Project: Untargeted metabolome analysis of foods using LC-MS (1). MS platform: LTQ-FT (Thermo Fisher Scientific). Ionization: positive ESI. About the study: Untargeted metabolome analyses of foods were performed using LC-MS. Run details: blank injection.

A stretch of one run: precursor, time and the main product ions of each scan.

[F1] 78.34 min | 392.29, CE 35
m/e | 144.64 | 149.11 | 149.88 | 167.99 | 168.92 | 197.24 | 279.21 | 279.93 | 281.28 | 324.76 | 343.31 | 356.43 | 374.42 | 375.13
rel_int | 12 | 47 | 13 | 12 | 10 | 11 | 14 | 14 | 8 | 8 | 100 | 17 | 23 | 22

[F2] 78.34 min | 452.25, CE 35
m/e | 264.31 | 267.77 | 326.17 | 332.09 | 354.25 | 399.38 | 403.22 | 408.35 | 410.61 | 414.47 | 417.06 | 420.37 | 422.22 | 434.41
rel_int | 43 | 26 | 35 | 34 | 46 | 34 | 82 | 38 | 33 | 27 | 30 | 24 | 23 | 100

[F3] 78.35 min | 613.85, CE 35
m/e | 181.87 | 264.98 | 267.26 | 353.26 | 375.19 | 396.20 | 405.21 | 423.50 | 448.35 | 493.13 | 542.81 | 568.12 | 596.42 | 597.67
rel_int | 100 | 72 | 51 | 68 | 22 | 58 | 47 | 46 | 90 | 59 | 38 | 26 | 93 | 39

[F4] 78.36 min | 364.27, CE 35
m/e | 112.85 | 134.98 | 154.88 | 169.03 | 235.19 | 277.12 | 295.22 | 314.95 | 323.14 | 328.46 | 329.33 | 346.09 | 347.13 | 350.48
rel_int | 11 | 11 | 17 | 12 | 12 | 13 | 15 | 15 | 20 | 18 | 24 | 100 | 19 | 12

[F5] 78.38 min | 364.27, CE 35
m/e | 128.25 | 151.26 | 174.18 | 223.05 | 237.12 | 263.04 | 277.25 | 306.05 | 307.20 | 319.61 | 324.06 | 346.94 | 355.29 | 355.94
rel_int | 38 | 50 | 31 | 59 | 50 | 57 | 62 | 51 | 45 | 28 | 61 | 100 | 33 | 30

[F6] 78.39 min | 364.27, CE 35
m/e | 124.93 | 155.17 | 173.15 | 195.23 | 199.31 | 210.97 | 217.44 | 234.88 | 263.37 | 320.64 | 328.87 | 341.80 | 345.95 | 346.99
rel_int | 8 | 8 | 11 | 9 | 8 | 9 | 9 | 9 | 8 | 10 | 33 | 13 | 100 | 31

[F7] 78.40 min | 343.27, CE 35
m/e | 270.52 | 283.44 | 306.81 | 307.44 | 325.27 | 325.88
rel_int | 1 | 1 | 2 | 3 | 100 | 2

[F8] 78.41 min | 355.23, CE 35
m/e | 157.02 | 171.14 | 173.15 | 186.98 | 210.97 | 225.18 | 261.35 | 266.99 | 309.28 | 313.84 | 331.03 | 331.68 | 337.20 | 338.22
rel_int | 2 | 2 | 2 | 3 | 2 | 3 | 3 | 3 | 2 | 42 | 2 | 4 | 100 | 2

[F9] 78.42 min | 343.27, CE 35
m/e | 307.27 | 325.28
rel_int | 3 | 100

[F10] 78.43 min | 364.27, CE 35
m/e | 118.97 | 135.32 | 139.13 | 149.97 | 166.96 | 182.32 | 186.96 | 188.83 | 225.23 | 255.12 | 327.94 | 345.84 | 346.55 | 347.37
rel_int | 17 | 19 | 26 | 22 | 38 | 29 | 31 | 13 | 21 | 17 | 31 | 100 | 31 | 23

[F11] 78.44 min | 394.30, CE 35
m/e | 140.96 | 165.03 | 195.09 | 306.27 | 323.41 | 331.49 | 336.13 | 345.34 | 348.13 | 353.44 | 354.89 | 375.38 | 377.28 | 394.20
rel_int | 42 | 47 | 55 | 41 | 69 | 53 | 36 | 91 | 36 | 42 | 50 | 27 | 37 | 100

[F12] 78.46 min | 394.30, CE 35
m/e | 169.80 | 203.27 | 237.31 | 261.11 | 280.40 | 282.96 | 335.27 | 341.29 | 344.88 | 353.25 | 359.41 | 375.75 | 376.37 | 377.21
rel_int | 29 | 15 | 13 | 56 | 19 | 25 | 51 | 98 | 83 | 42 | 49 | 57 | 100 | 15

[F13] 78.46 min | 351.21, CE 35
m/e | 179.22 | 180.96 | 207.31 | 209.34 | 221.14 | 248.30 | 249.18 | 251.27 | 265.46 | 291.46 | 292.17 | 305.42 | 331.47 | 333.34
rel_int | 81 | 34 | 86 | 27 | 40 | 22 | 53 | 17 | 32 | 77 | 28 | 27 | 100 | 86

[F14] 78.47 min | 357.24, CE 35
m/e | 203.12 | 212.16 | 239.15 | 245.18 | 257.50 | 263.52 | 265.29 | 295.41 | 311.40 | 315.10 | 316.12 | 325.70 | 339.27 | 340.37
rel_int | 8 | 2 | 2 | 4 | 4 | 8 | 2 | 2 | 3 | 6 | 2 | 3 | 100 | 2

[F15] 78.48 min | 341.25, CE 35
m/e | 120.99 | 147.12 | 161.25 | 181.02 | 196.97 | 209.15 | 210.95 | 245.43 | 247.02 | 299.12 | 300.17 | 305.13 | 323.35 | 341.38
rel_int | 2 | 2 | 2 | 2 | 1 | 1 | 3 | 3 | 4 | 1 | 2 | 5 | 100 | 3

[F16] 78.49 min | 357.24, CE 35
m/e | 123.04 | 210.00 | 212.98 | 229.35 | 233.34 | 239.27 | 251.26 | 265.26 | 295.95 | 299.12 | 304.86 | 318.22 | 323.35 | 341.24
rel_int | 3 | 5 | 7 | 3 | 2 | 3 | 19 | 9 | 2 | 2 | 4 | 3 | 6 | 100

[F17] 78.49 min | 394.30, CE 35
m/e | 156.81 | 172.95 | 191.26 | 203.98 | 267.35 | 295.33 | 337.61 | 341.22 | 345.00 | 359.12 | 371.76 | 376.44 | 377.40 | 385.13
rel_int | 14 | 12 | 15 | 25 | 11 | 11 | 16 | 16 | 11 | 12 | 14 | 38 | 100 | 33

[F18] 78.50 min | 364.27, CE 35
m/e | 221.23 | 223.12 | 235.19 | 249.41 | 260.24 | 264.19 | 277.97 | 305.34 | 307.31 | 321.27 | 322.22 | 324.12 | 328.89 | 347.20
rel_int | 7 | 7 | 9 | 12 | 6 | 6 | 6 | 9 | 12 | 6 | 5 | 8 | 7 | 100

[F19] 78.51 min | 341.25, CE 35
m/e | 107.21 | 109.01 | 135.32 | 146.98 | 172.96 | 187.04 | 216.95 | 247.34 | 259.33 | 295.54 | 296.38 | 305.28 | 323.30 | 341.05
rel_int | 2 | 3 | 3 | 4 | 2 | 2 | 2 | 8 | 3 | 2 | 2 | 4 | 100 | 2

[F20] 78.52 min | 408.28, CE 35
m/e | 256.67 | 285.29 | 290.24 | 297.32 | 341.34 | 345.10 | 355.19 | 356.72 | 359.36 | 362.51 | 372.28 | 390.19 | 391.06 | 395.47
rel_int | 18 | 22 | 23 | 20 | 66 | 37 | 26 | 18 | 20 | 44 | 30 | 100 | 39 | 20

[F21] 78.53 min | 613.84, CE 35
m/e | 268.16 | 352.07 | 402.54 | 436.23 | 520.05 | 595.63 | 596.46 | 598.88
rel_int | 14 | 60 | 31 | 52 | 21 | 65 | 100 | 10

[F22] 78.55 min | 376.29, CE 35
m/e | 120.74 | 176.10 | 178.89 | 194.62 | 225.18 | 261.08 | 264.28 | 296.35 | 326.71 | 327.32 | 341.33 | 357.63 | 359.05 | 365.09
rel_int | 13 | 24 | 15 | 12 | 11 | 18 | 20 | 10 | 12 | 29 | 100 | 55 | 48 | 26

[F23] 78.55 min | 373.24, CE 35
m/e | 146.89 | 155.01 | 165.08 | 198.05 | 203.05 | 214.97 | 229.14 | 255.35 | 280.98 | 337.21 | 355.23 | 359.04 | 360.71 | 364.34
rel_int | 16 | 10 | 12 | 15 | 20 | 18 | 16 | 18 | 34 | 23 | 100 | 15 | 15 | 38

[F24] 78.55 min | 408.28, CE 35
m/e | 163.22 | 169.15 | 213.21 | 247.17 | 323.71 | 341.11 | 355.36 | 359.35 | 367.21 | 373.06 | 380.54 | 390.27 | 390.99 | 391.65
rel_int | 13 | 20 | 11 | 14 | 12 | 35 | 13 | 100 | 20 | 24 | 15 | 84 | 35 | 17

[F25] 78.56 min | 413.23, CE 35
m/e | 227.00 | 235.33 | 243.05 | 249.59 | 251.39 | 301.27 | 303.37 | 319.30 | 324.35 | 353.33 | 366.90 | 367.53 | 371.96 | 395.31
rel_int | 19 | 18 | 50 | 12 | 16 | 32 | 14 | 16 | 24 | 11 | 20 | 18 | 27 | 100

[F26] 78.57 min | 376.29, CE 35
m/e | 133.04 | 187.60 | 192.88 | 211.03 | 213.10 | 304.32 | 313.11 | 323.08 | 326.74 | 330.23 | 341.26 | 345.11 | 358.50 | 359.21
rel_int | 9 | 8 | 14 | 8 | 12 | 7 | 7 | 11 | 27 | 8 | 100 | 12 | 74 | 68

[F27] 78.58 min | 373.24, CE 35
m/e | 117.03 | 176.88 | 186.98 | 195.30 | 215.23 | 279.08 | 281.17 | 287.05 | 312.09 | 329.22 | 331.63 | 342.43 | 354.59 | 355.33
rel_int | 8 | 11 | 33 | 12 | 14 | 21 | 13 | 11 | 9 | 42 | 8 | 19 | 20 | 100

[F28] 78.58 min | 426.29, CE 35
m/e | 153.12 | 196.28 | 362.59 | 367.31 | 369.89 | 390.06 | 408.19 | 409.28 | 411.19
rel_int | 47 | 25 | 27 | 65 | 27 | 27 | 100 | 38 | 30

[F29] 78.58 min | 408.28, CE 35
m/e | 180.79 | 235.15 | 283.34 | 294.17 | 323.40 | 337.23 | 341.31 | 359.17 | 365.27 | 367.34 | 373.24 | 389.93 | 390.60 | 408.22
rel_int | 17 | 12 | 12 | 14 | 36 | 18 | 16 | 18 | 12 | 21 | 39 | 16 | 100 | 15

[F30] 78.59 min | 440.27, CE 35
m/e | 160.93 | 185.08 | 199.11 | 211.15 | 223.78 | 257.24 | 280.97 | 381.39 | 387.24 | 399.46 | 403.36 | 422.13 | 423.31 | 426.20
rel_int | 18 | 56 | 17 | 31 | 24 | 25 | 22 | 26 | 21 | 45 | 15 | 100 | 24 | 18

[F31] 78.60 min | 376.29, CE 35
m/e | 139.19 | 148.93 | 174.13 | 188.98 | 206.31 | 212.84 | 240.97 | 270.57 | 309.22 | 331.23 | 334.22 | 341.34 | 356.27 | 358.75
rel_int | 16 | 8 | 8 | 24 | 13 | 7 | 8 | 6 | 69 | 10 | 12 | 90 | 8 | 100

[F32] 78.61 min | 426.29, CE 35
m/e | 195.79 | 278.16 | 294.17 | 346.19 | 354.36 | 385.02 | 395.23 | 408.43 | 409.09 | 411.47
rel_int | 21 | 30 | 25 | 25 | 51 | 28 | 100 | 89 | 93 | 46

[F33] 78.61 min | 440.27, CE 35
m/e | 125.17 | 163.07 | 226.29 | 229.17 | 299.45 | 308.23 | 353.39 | 377.28 | 383.31 | 386.86 | 394.27 | 404.99 | 422.41 | 423.64
rel_int | 20 | 25 | 42 | 19 | 21 | 15 | 33 | 18 | 16 | 24 | 27 | 72 | 100 | 16

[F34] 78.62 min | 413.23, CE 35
m/e | 184.71 | 225.88 | 243.24 | 265.07 | 269.14 | 283.24 | 299.26 | 319.07 | 337.09 | 353.13 | 367.06 | 369.98 | 377.38 | 395.31
rel_int | 9 | 10 | 18 | 16 | 9 | 10 | 17 | 14 | 10 | 21 | 31 | 15 | 12 | 100

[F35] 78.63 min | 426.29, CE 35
m/e | 123.04 | 142.89 | 199.21 | 255.37 | 259.61 | 260.77 | 263.39 | 293.55 | 311.57 | 333.02 | 372.29 | 390.86 | 408.16 | 409.42
rel_int | 23 | 25 | 18 | 18 | 22 | 26 | 13 | 70 | 24 | 12 | 37 | 26 | 100 | 88

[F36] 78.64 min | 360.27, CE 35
m/e | 161.13 | 193.07 | 209.34 | 235.26 | 253.18 | 275.22 | 293.27 | 311.07 | 312.51 | 324.33 | 328.96 | 341.12 | 342.26 | 343.10
rel_int | 8 | 7 | 8 | 10 | 8 | 36 | 12 | 13 | 12 | 11 | 11 | 14 | 100 | 25

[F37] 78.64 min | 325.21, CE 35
m/e | 144.91 | 171.15 | 212.47 | 247.23 | 253.08 | 265.21 | 267.42 | 268.17 | 269.23 | 279.15 | 281.09 | 283.06 | 289.25 | 307.18
rel_int | 2 | 2 | 2 | 2 | 2 | 2 | 4 | 23 | 100 | 2 | 2 | 3 | 3 | 26

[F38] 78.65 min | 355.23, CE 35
m/e | 189.11 | 224.89 | 233.37 | 252.09 | 257.25 | 259.31 | 260.99 | 295.33 | 311.14 | 313.89 | 331.28 | 337.26 | 346.05 | 355.62
rel_int | 3 | 6 | 5 | 5 | 2 | 3 | 6 | 2 | 2 | 36 | 4 | 100 | 5 | 3

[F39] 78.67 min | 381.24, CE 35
m/e | 181.75 | 211.14 | 257.01 | 293.12 | 295.40 | 321.41 | 323.16 | 357.62 | 363.28 | 364.36
rel_int | 4 | 4 | 5 | 2 | 3 | 18 | 4 | 2 | 100 | 7

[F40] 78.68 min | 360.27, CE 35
m/e | 193.14 | 211.18 | 225.07 | 234.99 | 289.15 | 300.24 | 310.78 | 311.48 | 316.43 | 324.40 | 339.01 | 341.41 | 342.31 | 343.20
rel_int | 13 | 13 | 11 | 7 | 9 | 13 | 7 | 18 | 7 | 19 | 10 | 17 | 100 | 20

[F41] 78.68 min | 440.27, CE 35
m/e | 173.04 | 227.09 | 231.16 | 272.69 | 297.47 | 308.80 | 329.85 | 346.17 | 379.21 | 397.21 | 405.03 | 422.06
rel_int | 16 | 29 | 20 | 28 | 9 | 11 | 19 | 77 | 27 | 20 | 18 | 100

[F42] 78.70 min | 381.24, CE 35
m/e | 160.77 | 231.00 | 263.06 | 265.39 | 287.81 | 293.21 | 307.37 | 319.46 | 325.04 | 337.33 | 363.24 | 364.60
rel_int | 5 | 12 | 8 | 33 | 7 | 6 | 20 | 6 | 10 | 4 | 100 | 12

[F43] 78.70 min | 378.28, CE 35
m/e | 125.06 | 144.62 | 179.05 | 206.81 | 216.80 | 265.16 | 289.16 | 307.26 | 336.72 | 337.38 | 342.12 | 343.14 | 360.03 | 361.08
rel_int | 17 | 19 | 15 | 18 | 21 | 17 | 52 | 22 | 17 | 39 | 64 | 33 | 74 | 100

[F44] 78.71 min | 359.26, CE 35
m/e | 164.95 | 193.02 | 210.75 | 223.26 | 257.10 | 266.40 | 275.26 | 293.24 | 311.15 | 312.33 | 324.81 | 329.25 | 342.22 | 343.07
rel_int | 10 | 10 | 10 | 6 | 6 | 6 | 17 | 14 | 8 | 6 | 7 | 9 | 100 | 12

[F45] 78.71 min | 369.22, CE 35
m/e | 180.74 | 193.08 | 206.97 | 221.25 | 240.92 | 257.43 | 267.15 | 281.18 | 295.05 | 309.36 | 323.22 | 327.45 | 333.24 | 351.30
rel_int | 11 | 22 | 16 | 22 | 17 | 17 | 30 | 52 | 17 | 15 | 24 | 20 | 31 | 100

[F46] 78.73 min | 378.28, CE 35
m/e | 109.03 | 153.09 | 168.96 | 215.20 | 225.12 | 236.96 | 240.83 | 250.00 | 289.00 | 297.05 | 328.14 | 342.85 | 360.17 | 361.36
rel_int | 11 | 4 | 8 | 8 | 10 | 8 | 8 | 8 | 37 | 4 | 6 | 18 | 30 | 100

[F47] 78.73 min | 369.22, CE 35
m/e | 207.22 | 223.11 | 225.06 | 241.03 | 267.04 | 281.37 | 309.23 | 323.25 | 327.22 | 331.66 | 334.25 | 347.56 | 351.33 | 352.22
rel_int | 11 | 13 | 14 | 14 | 20 | 21 | 32 | 27 | 21 | 11 | 17 | 12 | 100 | 16

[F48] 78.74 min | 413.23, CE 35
m/e | 106.14 | 231.63 | 237.93 | 242.11 | 264.94 | 269.10 | 275.30 | 282.80 | 291.26 | 319.24 | 360.08 | 370.67 | 371.75 | 395.40
rel_int | 11 | 9 | 10 | 19 | 14 | 28 | 16 | 9 | 13 | 21 | 18 | 12 | 23 | 100

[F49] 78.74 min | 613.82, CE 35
m/e | 179.05 | 236.94 | 268.45 | 399.09 | 412.29 | 475.16 | 475.81 | 492.48 | 568.49 | 573.31 | 578.19 | 595.57 | 596.47 | 609.86
rel_int | 39 | 16 | 25 | 47 | 96 | 31 | 79 | 34 | 20 | 59 | 33 | 100 | 71 | 31

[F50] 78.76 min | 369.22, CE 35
m/e | 193.11 | 207.34 | 225.27 | 235.21 | 239.15 | 263.18 | 267.20 | 281.15 | 295.26 | 309.30 | 323.32 | 327.29 | 328.11 | 351.21
rel_int | 11 | 14 | 16 | 11 | 22 | 20 | 12 | 49 | 16 | 16 | 19 | 30 | 25 | 100

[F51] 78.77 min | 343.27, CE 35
m/e | 100.82 | 197.31 | 282.09 | 291.16 | 294.16 | 295.17 | 298.27 | 299.79 | 303.26 | 308.35 | 309.09 | 313.05 | 326.27 | 327.18
rel_int | 1 | 1 | 1 | 1 | 1 | 8 | 1 | 2 | 2 | 2 | 3 | 1 | 100 | 9

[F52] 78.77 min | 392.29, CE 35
m/e | 132.69 | 149.06 | 150.13 | 166.83 | 167.69 | 175.17 | 260.15 | 266.00 | 279.03 | 280.18 | 343.25 | 346.25 | 356.51 | 375.28
rel_int | 12 | 30 | 23 | 28 | 20 | 20 | 20 | 12 | 47 | 25 | 100 | 16 | 18 | 35

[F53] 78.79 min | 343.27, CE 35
m/e | 247.23 | 294.17 | 307.26 | 325.31
rel_int | 2 | 1 | 3 | 100

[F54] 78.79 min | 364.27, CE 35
m/e | 111.04 | 119.11 | 122.76 | 161.06 | 177.18 | 205.76 | 219.30 | 241.06 | 294.95 | 328.58 | 329.26 | 345.95 | 347.18 | 356.04
rel_int | 20 | 19 | 19 | 19 | 28 | 38 | 36 | 18 | 19 | 64 | 39 | 100 | 98 | 34

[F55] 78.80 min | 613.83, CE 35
m/e | 296.21 | 371.42 | 386.35 | 388.82 | 431.65 | 490.00 | 541.79 | 545.93 | 552.22 | 564.39 | 574.50 | 595.50 | 596.30 | 597.32
rel_int | 12 | 15 | 13 | 11 | 14 | 37 | 22 | 44 | 11 | 25 | 27 | 100 | 26 | 19

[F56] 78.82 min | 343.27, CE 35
m/e | 189.08 | 294.15 | 307.24 | 325.24
rel_int | 2 | 1 | 5 | 100

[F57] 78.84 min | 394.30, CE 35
m/e | 241.41 | 257.17 | 281.31 | 301.39 | 327.30 | 341.27 | 345.02 | 348.15 | 349.53 | 353.38 | 358.90 | 376.36 | 377.33 | 390.01
rel_int | 15 | 33 | 17 | 46 | 35 | 16 | 29 | 10 | 18 | 31 | 21 | 27 | 100 | 9

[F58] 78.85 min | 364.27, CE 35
m/e | 104.71 | 115.18 | 122.92 | 147.13 | 153.23 | 157.10 | 201.51 | 205.18 | 294.34 | 298.63 | 320.25 | 336.28 | 345.73 | 346.44
rel_int | 61 | 40 | 54 | 75 | 34 | 26 | 100 | 26 | 34 | 47 | 47 | 76 | 49 | 71

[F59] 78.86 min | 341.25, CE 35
m/e | 121.05 | 135.31 | 161.03 | 189.04 | 217.27 | 229.49 | 245.01 | 247.27 | 259.05 | 295.31 | 304.79 | 305.41 | 317.95 | 323.28
rel_int | 4 | 2 | 3 | 1 | 1 | 2 | 2 | 5 | 1 | 2 | 2 | 1 | 2 | 100

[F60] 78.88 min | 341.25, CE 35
m/e | 135.26 | 185.05 | 197.12 | 247.01 | 255.29 | 299.52 | 323.26 | 332.50
rel_int | 2 | 4 | 7 | 11 | 3 | 8 | 100 | 5

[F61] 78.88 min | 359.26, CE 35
m/e | 113.14 | 120.84 | 155.29 | 173.02 | 187.03 | 247.16 | 251.32 | 255.14 | 265.31 | 284.90 | 311.14 | 313.24 | 323.43 | 341.29
rel_int | 6 | 3 | 5 | 3 | 3 | 3 | 12 | 3 | 18 | 3 | 2 | 2 | 6 | 100

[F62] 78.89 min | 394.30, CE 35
m/e | 145.28 | 149.22 | 173.83 | 215.08 | 225.23 | 271.21 | 279.24 | 320.30 | 341.24 | 348.98 | 353.40 | 359.13 | 374.40 | 377.36
rel_int | 10 | 22 | 13 | 48 | 39 | 41 | 22 | 45 | 52 | 43 | 35 | 12 | 10 | 100

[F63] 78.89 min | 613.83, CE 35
m/e | 353.28 | 360.20 | 420.78 | 487.45 | 554.95 | 577.80 | 579.59 | 595.53 | 596.15
rel_int | 100 | 71 | 37 | 34 | 97 | 82 | 70 | 81 | 84

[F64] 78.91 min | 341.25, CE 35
m/e | 109.22 | 143.06 | 147.13 | 149.23 | 159.05 | 161.31 | 173.05 | 189.40 | 209.39 | 231.29 | 247.22 | 281.27 | 323.31 | 341.10
rel_int | 2 | 1 | 1 | 2 | 1 | 1 | 1 | 2 | 1 | 1 | 4 | 1 | 100 | 3

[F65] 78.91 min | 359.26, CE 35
m/e | 207.05 | 211.15 | 229.16 | 233.32 | 247.43 | 251.29 | 265.40 | 288.37 | 296.33 | 313.75 | 317.26 | 318.11 | 323.16 | 341.38
rel_int | 2 | 3 | 4 | 2 | 2 | 7 | 12 | 2 | 3 | 2 | 4 | 2 | 11 | 100

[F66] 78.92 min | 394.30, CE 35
m/e | 124.24 | 204.12 | 221.23 | 245.22 | 271.23 | 336.91 | 341.31 | 353.24 | 359.37 | 376.38 | 377.63
rel_int | 15 | 7 | 7 | 8 | 21 | 22 | 100 | 11 | 43 | 52 | 46

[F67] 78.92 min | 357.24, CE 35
m/e | 173.00 | 196.89 | 208.97 | 225.23 | 245.17 | 279.18 | 296.64 | 297.29 | 314.96 | 315.90 | 321.52 | 329.56 | 339.25 | 339.85
rel_int | 2 | 3 | 2 | 5 | 14 | 8 | 3 | 2 | 2 | 6 | 8 | 3 | 100 | 3

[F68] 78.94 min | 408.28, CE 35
m/e | 202.76 | 245.01 | 265.11 | 267.16 | 269.27 | 295.25 | 323.33 | 326.18 | 341.19 | 355.08 | 359.30 | 372.03 | 390.49 | 391.27
rel_int | 28 | 6 | 8 | 10 | 8 | 7 | 39 | 6 | 20 | 22 | 13 | 25 | 100 | 19

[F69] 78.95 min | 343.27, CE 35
m/e | 184.87 | 209.10 | 240.98 | 246.36 | 247.95 | 267.00 | 291.23 | 295.16 | 298.25 | 308.32 | 309.21 | 313.25 | 326.30 | 327.14
rel_int | 4 | 1 | 10 | 2 | 2 | 2 | 2 | 7 | 2 | 2 | 8 | 11 | 100 | 5

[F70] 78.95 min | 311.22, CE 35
m/e | 136.87 | 154.82 | 192.92 | 194.98 | 196.94 | 207.17 | 225.12 | 230.98 | 267.35 | 272.41 | 278.20 | 285.45 | 295.18 | 295.97
rel_int | 4 | 2 | 5 | 3 | 10 | 3 | 3 | 3 | 5 | 2 | 7 | 2 | 100 | 7

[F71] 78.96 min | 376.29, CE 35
m/e | 90.19 | 213.02 | 240.10 | 261.18 | 263.34 | 280.38 | 322.89 | 327.02 | 332.34 | 340.79 | 341.43 | 355.28 | 358.42 | 359.13
rel_int | 14 | 17 | 12 | 16 | 22 | 11 | 13 | 28 | 16 | 75 | 40 | 29 | 22 | 100

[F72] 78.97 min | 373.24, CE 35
m/e | 133.12 | 152.99 | 192.22 | 229.16 | 244.79 | 265.02 | 277.19 | 279.23 | 297.14 | 319.46 | 327.39 | 354.99 | 364.36 | 373.10
rel_int | 13 | 12 | 8 | 6 | 22 | 50 | 30 | 77 | 9 | 13 | 6 | 100 | 20 | 40

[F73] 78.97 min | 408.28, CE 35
m/e | 125.18 | 189.27 | 199.31 | 208.98 | 226.97 | 254.25 | 285.35 | 323.45 | 341.08 | 348.52 | 355.25 | 359.18 | 372.38 | 390.37
rel_int | 16 | 8 | 23 | 9 | 20 | 7 | 18 | 17 | 27 | 12 | 10 | 21 | 8 | 100

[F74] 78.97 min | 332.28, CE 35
m/e | 149.28 | 235.10 | 237.33 | 257.66 | 261.42 | 297.02 | 315.03
rel_int | 52 | 22 | 100 | 41 | 52 | 63 | 100

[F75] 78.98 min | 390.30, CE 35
m/e | 229.12 | 254.87 | 256.20 | 269.97 | 284.64 | 315.07 | 323.29 | 341.36 | 355.18 | 359.01 | 361.65 | 372.26 | 373.08
rel_int | 2 | 2 | 1 | 4 | 1 | 2 | 6 | 100 | 7 | 13 | 1 | 2 | 5

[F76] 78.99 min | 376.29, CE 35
m/e | 152.88 | 193.03 | 230.97 | 282.48 | 291.31 | 309.15 | 313.07 | 323.49 | 327.18 | 335.32 | 341.27 | 356.67 | 358.27 | 359.00
rel_int | 12 | 11 | 15 | 8 | 18 | 4 | 6 | 6 | 7 | 8 | 100 | 17 | 16 | 34

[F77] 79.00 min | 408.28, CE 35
m/e | 169.17 | 218.98 | 234.78 | 247.05 | 271.10 | 286.81 | 297.34 | 323.35 | 355.36 | 358.96 | 373.25 | 381.50 | 390.17 | 390.96
rel_int | 14 | 8 | 5 | 6 | 20 | 7 | 34 | 28 | 15 | 25 | 21 | 20 | 30 | 100

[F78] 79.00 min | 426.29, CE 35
m/e | 132.96 | 201.07 | 274.25 | 309.86 | 358.75 | 407.78
rel_int | 66 | 89 | 77 | 58 | 57 | 100

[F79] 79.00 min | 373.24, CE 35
m/e | 172.80 | 210.83 | 215.08 | 257.30 | 259.24 | 279.31 | 281.24 | 313.09 | 327.12 | 331.87 | 337.29 | 338.48 | 339.23 | 355.28
rel_int | 8 | 11 | 11 | 11 | 7 | 9 | 8 | 13 | 19 | 7 | 14 | 8 | 7 | 100

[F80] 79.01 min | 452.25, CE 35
m/e | 226.94 | 281.49 | 317.18 | 330.91 | 385.21 | 393.25 | 411.28 | 423.92 | 426.11 | 434.04 | 435.19 | 437.19
rel_int | 38 | 8 | 9 | 27 | 41 | 6 | 19 | 26 | 8 | 100 | 52 | 64

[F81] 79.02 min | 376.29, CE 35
m/e | 112.85 | 178.98 | 195.19 | 207.19 | 258.98 | 263.31 | 267.19 | 293.90 | 327.44 | 334.28 | 338.70 | 341.18 | 357.61 | 358.73
rel_int | 8 | 7 | 9 | 7 | 7 | 13 | 17 | 8 | 6 | 6 | 9 | 100 | 6 | 54

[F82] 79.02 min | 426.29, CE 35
m/e | 161.24 | 174.89 | 205.20 | 243.24 | 280.04 | 313.19 | 359.46 | 377.42 | 380.44 | 384.60 | 390.35 | 395.38 | 408.36 | 411.18
rel_int | 16 | 10 | 16 | 15 | 18 | 32 | 11 | 25 | 12 | 24 | 33 | 17 | 100 | 34

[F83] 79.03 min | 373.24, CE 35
m/e | 165.18 | 227.26 | 229.22 | 240.94 | 243.14 | 265.19 | 279.20 | 281.26 | 283.22 | 313.57 | 337.42 | 355.13 | 355.99 | 361.11
rel_int | 6 | 7 | 7 | 5 | 7 | 11 | 24 | 16 | 16 | 6 | 12 | 100 | 10 | 5

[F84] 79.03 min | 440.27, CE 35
m/e | 125.67 | 212.55 | 229.13 | 243.11 | 277.37 | 285.48 | 360.50 | 378.58 | 379.52 | 394.32 | 399.07 | 404.86 | 422.63 | 432.02
rel_int | 38 | 24 | 16 | 43 | 18 | 61 | 16 | 34 | 77 | 24 | 18 | 77 | 100 | 93

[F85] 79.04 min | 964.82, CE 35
m/e | 385.07 | 556.46 | 871.73 | 918.78
rel_int | 35 | 81 | 100 | 54

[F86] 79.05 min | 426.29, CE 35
m/e | 129.95 | 202.36 | 247.79 | 264.21 | 265.27 | 282.19 | 366.44 | 369.18 | 377.71 | 378.94 | 391.14 | 395.38 | 408.11 | 409.32
rel_int | 7 | 7 | 12 | 5 | 10 | 13 | 16 | 8 | 8 | 16 | 32 | 11 | 100 | 11

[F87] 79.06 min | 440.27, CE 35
m/e | 171.17 | 179.13 | 181.12 | 198.11 | 207.24 | 295.27 | 315.14 | 326.12 | 353.39 | 367.30 | 380.45 | 409.19 | 422.01 | 423.19
rel_int | 54 | 48 | 34 | 62 | 40 | 43 | 48 | 38 | 69 | 71 | 90 | 78 | 100 | 77

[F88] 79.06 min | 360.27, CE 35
m/e | 161.22 | 167.00 | 192.99 | 211.08 | 214.01 | 223.07 | 231.21 | 236.89 | 253.11 | 275.12 | 311.27 | 319.13 | 324.63 | 342.03
rel_int | 24 | 11 | 11 | 14 | 20 | 25 | 30 | 10 | 21 | 29 | 10 | 11 | 28 | 100

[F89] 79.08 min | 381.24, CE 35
m/e | 107.36 | 302.38 | 363.23 | 364.12
rel_int | 11 | 13 | 100 | 3

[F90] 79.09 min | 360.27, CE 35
m/e | 137.04 | 150.99 | 178.97 | 251.34 | 252.21 | 275.12 | 289.17 | 293.44 | 310.90 | 312.45 | 316.54 | 324.93 | 342.17 | 343.10
rel_int | 15 | 12 | 11 | 10 | 13 | 13 | 13 | 10 | 14 | 10 | 11 | 12 | 100 | 29

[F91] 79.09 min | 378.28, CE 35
m/e | 113.16 | 169.22 | 195.10 | 216.59 | 255.36 | 289.05 | 310.68 | 342.76 | 343.49 | 354.83 | 356.82 | 360.26 | 361.13 | 363.54
rel_int | 13 | 15 | 13 | 13 | 15 | 13 | 13 | 17 | 20 | 13 | 16 | 100 | 84 | 12
